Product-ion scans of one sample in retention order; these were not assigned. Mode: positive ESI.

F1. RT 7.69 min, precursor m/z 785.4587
productMz = np.array([70.982, 169.085, 184.070, 270.155, 273.295, 653.378, 671.390, 673.256, 689.398, 707.421, 725.432, 729.533, 767.449, 785.457])
height = np.array([3, 4, 3, 3, 3, 6, 5, 4, 12, 31, 94, 5, 18, 100])

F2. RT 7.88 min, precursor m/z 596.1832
productMz = np.array([62.059, 81.069, 83.085, 95.084, 97.100, 107.084, 109.100, 113.095, 121.100, 123.115, 133.100, 135.115, 137.131, 147.115, 151.110, 155.009, 161.131, 165.126, 175.146, 184.072, 216.060, 217.194, 225.219, 235.204, 271.226, 278.246, 296.255, 309.241, 312.215, 327.251, 455.163, 518.376, 522.367, 558.366, 560.384, 578.402])
height = np.array([4, 5, 2, 8, 4, 3, 5, 4, 6, 5, 3, 4, 4, 5, 3, 4, 4, 3, 3, 8, 4, 12, 4, 18, 10, 8, 4, 100, 7, 31, 14, 3, 2, 3, 3, 8])

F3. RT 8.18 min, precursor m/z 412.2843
productMz = np.array([81.069, 95.085, 96.080, 107.085, 109.100, 112.075, 119.085, 121.064, 121.100, 123.116, 124.075, 133.100, 135.080, 136.074, 145.100, 147.079, 147.116, 149.132, 152.069, 159.116, 161.132, 173.131, 187.147, 188.106, 189.163, 192.908, 204.101, 227.179, 269.189, 271.225, 309.261, 376.260, 377.268, 394.199, 394.273, 412.287])
height = np.array([9, 12, 70, 14, 12, 46, 13, 11, 14, 10, 11, 13, 7, 12, 12, 9, 12, 9, 12, 10, 11, 9, 10, 9, 9, 6, 18, 10, 15, 57, 13, 10, 14, 13, 32, 100])

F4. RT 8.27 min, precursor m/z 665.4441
productMz = np.array([184.072, 221.153, 236.162, 516.363, 534.376, 603.406, 665.440])
height = np.array([1, 1, 1, 1, 2, 1, 100])

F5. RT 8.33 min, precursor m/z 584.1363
productMz = np.array([184.073, 320.181, 330.166, 402.189, 456.177, 474.208, 492.173, 510.184, 512.182, 530.148, 546.161, 548.158, 584.134])
height = np.array([4, 4, 3, 3, 3, 12, 3, 40, 23, 2, 50, 100, 25])

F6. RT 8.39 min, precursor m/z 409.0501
productMz = np.array([95.085, 107.085, 109.065, 109.101, 119.085, 121.101, 123.080, 123.117, 125.096, 133.101, 137.096, 147.117, 149.132, 171.116, 173.096, 181.100, 183.117, 193.124, 233.155, 265.123, 267.175, 269.189, 271.332, 281.154, 301.182, 321.181, 347.256, 349.201, 363.231, 365.201, 373.160, 373.199, 377.189, 391.189, 391.223, 391.267])
height = np.array([64, 50, 57, 61, 34, 44, 48, 40, 53, 47, 48, 30, 46, 31, 65, 50, 43, 31, 39, 37, 43, 31, 31, 36, 30, 30, 49, 40, 63, 44, 52, 67, 49, 42, 32, 100])

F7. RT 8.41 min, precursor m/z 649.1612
productMz = np.array([67.879, 83.049, 90.079, 95.049, 107.085, 109.101, 113.096, 121.065, 125.096, 137.095, 163.111, 167.107, 176.992, 181.122, 184.074, 189.092, 195.002, 269.039, 277.141, 309.242, 327.251, 349.233, 367.244, 411.192, 429.199, 447.209, 487.289, 503.235, 521.245, 615.029])
height = np.array([2, 2, 2, 2, 2, 4, 3, 2, 4, 2, 3, 5, 45, 2, 4, 3, 85, 17, 3, 7, 15, 66, 100, 3, 40, 9, 4, 31, 63, 2])

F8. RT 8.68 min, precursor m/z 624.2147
productMz = np.array([104.106, 109.100, 115.132, 128.975, 131.981, 150.052, 155.010, 157.997, 184.072, 236.170, 245.224, 263.234, 299.255, 306.277, 336.153, 337.272, 339.953, 355.283, 451.824, 508.939, 513.131, 568.613])
height = np.array([11, 9, 6, 7, 6, 6, 15, 7, 58, 9, 10, 29, 10, 12, 6, 100, 6, 24, 6, 7, 6, 6])

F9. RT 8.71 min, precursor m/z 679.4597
productMz = np.array([86.096, 104.107, 184.073, 185.076, 679.457])
height = np.array([1, 2, 11, 1, 100])

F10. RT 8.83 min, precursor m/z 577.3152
productMz = np.array([86.096, 92.095, 109.101, 135.081, 147.116, 149.096, 151.112, 151.910, 163.112, 174.934, 175.150, 183.117, 184.073, 198.959, 214.144, 218.084, 232.153, 236.094, 265.049, 321.185, 326.939, 341.241, 377.091, 431.257, 447.116, 459.249, 467.236, 541.304, 559.297, 577.318])
height = np.array([29, 3, 3, 5, 3, 4, 5, 3, 5, 3, 3, 5, 9, 3, 3, 6, 56, 100, 4, 7, 3, 14, 3, 10, 8, 8, 14, 4, 4, 40])

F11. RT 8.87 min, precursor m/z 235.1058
productMz = np.array([111.053, 151.038, 152.042, 235.105])
height = np.array([22, 54, 3, 100])

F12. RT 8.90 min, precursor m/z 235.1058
productMz = np.array([111.053, 151.039, 152.042, 235.105])
height = np.array([17, 47, 1, 100])

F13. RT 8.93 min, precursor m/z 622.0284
productMz = np.array([56.923, 73.898, 83.896, 88.012, 90.118, 95.985, 101.873, 104.106, 105.087, 156.206, 181.944, 184.072, 189.027, 227.119, 279.328, 333.949, 471.274, 477.986, 530.809, 540.003, 558.013, 568.352, 590.228, 622.026])
height = np.array([4, 4, 4, 4, 4, 4, 4, 16, 4, 5, 4, 34, 5, 4, 5, 4, 4, 11, 4, 27, 8, 4, 7, 100])

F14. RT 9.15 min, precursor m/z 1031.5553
productMz = np.array([54.930, 146.064, 275.080, 424.432, 513.490, 722.185, 730.131, 789.437, 969.533, 995.505, 996.471, 1013.540, 1014.533, 1031.549])
height = np.array([3, 3, 3, 3, 3, 3, 3, 12, 6, 7, 5, 43, 11, 100])

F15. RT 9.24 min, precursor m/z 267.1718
productMz = np.array([69.070, 95.085, 98.984, 109.100, 117.054, 121.101, 123.080, 123.116, 133.100, 135.116, 137.095, 139.111, 149.132, 151.111, 165.090, 183.100, 197.131, 207.136, 207.175, 209.131, 211.112, 211.147, 221.134, 225.127, 225.163, 233.037, 235.132, 235.169, 239.105, 239.141, 239.178, 249.125, 249.147, 249.163, 249.183, 267.174])
height = np.array([4, 7, 5, 7, 5, 7, 5, 5, 4, 5, 7, 7, 4, 4, 5, 5, 5, 5, 5, 5, 7, 4, 6, 9, 7, 4, 4, 12, 4, 7, 4, 9, 4, 5, 13, 100])

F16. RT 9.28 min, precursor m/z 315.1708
productMz = np.array([114.961, 115.967, 153.102, 154.108, 155.112, 170.085, 171.089, 181.086, 186.164, 315.170])
height = np.array([4, 2, 4, 49, 4, 90, 7, 2, 4, 100])

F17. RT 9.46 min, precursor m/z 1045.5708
productMz = np.array([55.956, 63.895, 78.885, 97.017, 100.080, 128.066, 147.963, 149.993, 176.978, 184.072, 232.211, 233.909, 238.035, 265.877, 327.357, 333.287, 372.279, 397.402, 402.880, 503.369, 563.231, 595.014, 767.008, 771.414, 797.137, 876.454, 995.533, 1013.539, 1045.556])
height = np.array([3, 3, 3, 3, 4, 4, 3, 3, 3, 3, 3, 3, 3, 4, 3, 3, 3, 4, 3, 3, 4, 3, 4, 10, 3, 4, 13, 100, 16])

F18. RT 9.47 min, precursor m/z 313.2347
productMz = np.array([71.086, 81.070, 83.085, 85.101, 95.085, 107.085, 109.101, 119.085, 121.101, 123.117, 137.096, 149.096, 157.101, 159.080, 159.116, 161.095, 171.116, 185.096, 197.131, 213.127, 225.163, 239.143, 239.181, 253.158, 253.194, 255.137, 257.116, 257.246, 267.139, 267.174, 271.169, 285.184, 295.133, 295.170, 295.204, 313.235])
height = np.array([1, 1, 1, 1, 2, 1, 1, 1, 2, 1, 1, 1, 1, 1, 1, 1, 1, 1, 1, 1, 1, 1, 1, 2, 1, 1, 1, 1, 1, 2, 1, 2, 1, 3, 3, 100])

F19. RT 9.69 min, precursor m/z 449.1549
productMz = np.array([81.070, 95.085, 109.065, 109.101, 111.081, 119.085, 121.101, 123.117, 133.101, 135.117, 137.000, 137.059, 137.096, 137.132, 147.117, 149.096, 155.010, 159.117, 161.059, 173.097, 173.133, 177.127, 183.065, 191.106, 225.127, 285.093, 313.269, 321.240, 365.085, 383.098, 403.121, 408.127, 421.132, 426.138, 444.148, 449.148])
height = np.array([3, 5, 4, 5, 4, 4, 3, 3, 4, 4, 7, 4, 4, 4, 5, 5, 11, 3, 3, 3, 3, 3, 4, 3, 3, 3, 4, 4, 4, 7, 26, 11, 100, 76, 61, 11])

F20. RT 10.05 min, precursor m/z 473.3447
productMz = np.array([437.229, 473.340])
height = np.array([1, 100])

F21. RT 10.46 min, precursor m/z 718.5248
productMz = np.array([86.095, 104.105, 105.110, 132.101, 133.105, 178.107, 371.161, 389.169, 444.330, 490.315, 718.522])
height = np.array([3, 100, 5, 39, 2, 6, 64, 3, 4, 3, 33])

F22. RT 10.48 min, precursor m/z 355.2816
productMz = np.array([354.101, 355.053, 355.104, 355.280])
height = np.array([1, 2, 16, 100])

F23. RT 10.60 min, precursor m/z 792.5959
productMz = np.array([81.069, 86.096, 100.005, 118.886, 139.014, 184.073, 199.180, 213.812, 219.218, 227.175, 275.121, 293.097, 295.235, 340.258, 352.104, 371.371, 425.346, 453.341, 464.042, 497.824, 535.158, 562.435, 566.419, 693.535])
height = np.array([4, 13, 4, 6, 5, 46, 26, 4, 5, 77, 4, 4, 7, 100, 4, 4, 16, 70, 4, 4, 5, 5, 9, 4])

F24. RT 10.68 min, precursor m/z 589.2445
productMz = np.array([485.230, 529.220, 530.227, 531.230, 533.228, 589.242])
height = np.array([1, 10, 6, 1, 1, 100])

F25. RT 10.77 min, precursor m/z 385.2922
productMz = np.array([384.136, 384.319, 385.144, 385.291])
height = np.array([2, 1, 21, 100])

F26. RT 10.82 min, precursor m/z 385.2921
productMz = np.array([384.137, 384.325, 385.064, 385.144, 385.291])
height = np.array([4, 1, 5, 47, 100])

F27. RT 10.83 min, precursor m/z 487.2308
productMz = np.array([68.931, 123.116, 135.116, 173.133, 243.793, 350.282, 458.213, 459.251, 472.177])
height = np.array([29, 50, 40, 29, 33, 30, 41, 88, 100])

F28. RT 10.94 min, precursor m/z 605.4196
productMz = np.array([459.216, 513.226, 545.252, 546.255, 573.247, 574.249, 605.418])
height = np.array([5, 2, 100, 21, 22, 5, 5])

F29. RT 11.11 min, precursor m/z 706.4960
productMz = np.array([283.262, 327.076, 439.201, 453.216, 454.220, 475.377, 495.264, 551.326, 579.359, 580.362, 607.389, 663.454])
height = np.array([3, 4, 8, 5, 3, 3, 97, 100, 3, 3, 29, 2])

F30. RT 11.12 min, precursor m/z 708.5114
productMz = np.array([439.202, 495.264, 496.268, 497.270, 551.327, 553.337, 607.389, 663.452])
height = np.array([9, 98, 4, 4, 100, 5, 36, 6])

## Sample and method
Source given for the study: environmental samples
Instrument: LTQ Orbitrap Elite
This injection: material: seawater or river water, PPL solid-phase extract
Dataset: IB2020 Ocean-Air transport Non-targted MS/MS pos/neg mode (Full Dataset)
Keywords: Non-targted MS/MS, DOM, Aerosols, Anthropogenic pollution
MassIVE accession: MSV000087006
